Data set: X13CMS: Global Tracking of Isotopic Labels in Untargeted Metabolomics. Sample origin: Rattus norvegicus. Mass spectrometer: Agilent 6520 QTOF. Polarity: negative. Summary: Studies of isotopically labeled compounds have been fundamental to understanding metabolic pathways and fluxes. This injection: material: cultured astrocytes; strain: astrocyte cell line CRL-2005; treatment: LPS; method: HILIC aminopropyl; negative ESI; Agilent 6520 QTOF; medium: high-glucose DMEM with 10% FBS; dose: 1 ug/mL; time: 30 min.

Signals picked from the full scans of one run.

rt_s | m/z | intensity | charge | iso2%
112 | 444.970 | 8.2e3 | - | -
112 | 706.393 | 7.6e3 | 1 | -
112 | 513.323 | 7.3e3 | - | -
112 | 394.973 | 7.0e3 | - | -
112 | 484.299 | 6.9e3 | 1 | -
112 | 722.502 | 6.9e3 | 1 | -
112 | 506.289 | 6.5e3 | - | -
112 | 747.500 | 5.6e3 | - | -
112 | 714.495 | 5.1e3 | - | -
112 | 670.366 | 5.0e3 | - | -
112 | 750.532 | 4.8e3 | - | -
112 | 564.403 | 4.5e3 | - | -
112 | 738.496 | 4.5e3 | - | -
112 | 773.522 | 3.9e3 | - | -
112 | 381.367 | 3.0e3 | - | -
112 | 465.310 | 2.6e3 | - | -
112 | 507.299 | 2.4e3 | - | -
113 | 311.291 | 6.9e3 | - | -
113 | 344.979 | 5.7e3 | - | -
113 | 742.529 | 5.5e3 | 1 | -
113 | 265.145 | 4.2e3 | - | -
113 | 734.414 | 3.3e3 | - | -
113 | 280.982 | 3.2e3 | - | -
113 | 132.998 | 3.2e3 | - | -
113 | 309.276 | 2.9e3 | - | -
114 | 244.984 | 5.9e3 | - | -
114 | 698.397 | 3.9e3 | - | -
114 | 286.095 | 3.9e3 | - | -
114 | 641.565 | 3.6e3 | - | -
114 | 199.166 | 3.3e3 | - | -
114 | 336.323 | 3.0e3 | - | -
114 | 431.325 | 2.5e3 | - | -
115 | 279.229 | 5.2e3 | - | -
115 | 294.980 | 4.9e3 | - | -
115 | 352.218 | 4.4e3 | - | -
115 | 489.295 | 4.0e3 | - | -
115 | 365.236 | 3.4e3 | - | -
115 | 174.057 | 3.3e3 | - | -
115 | 715.597 | 2.7e3 | - | -
115 | 256.985 | 2.6e3 | - | -
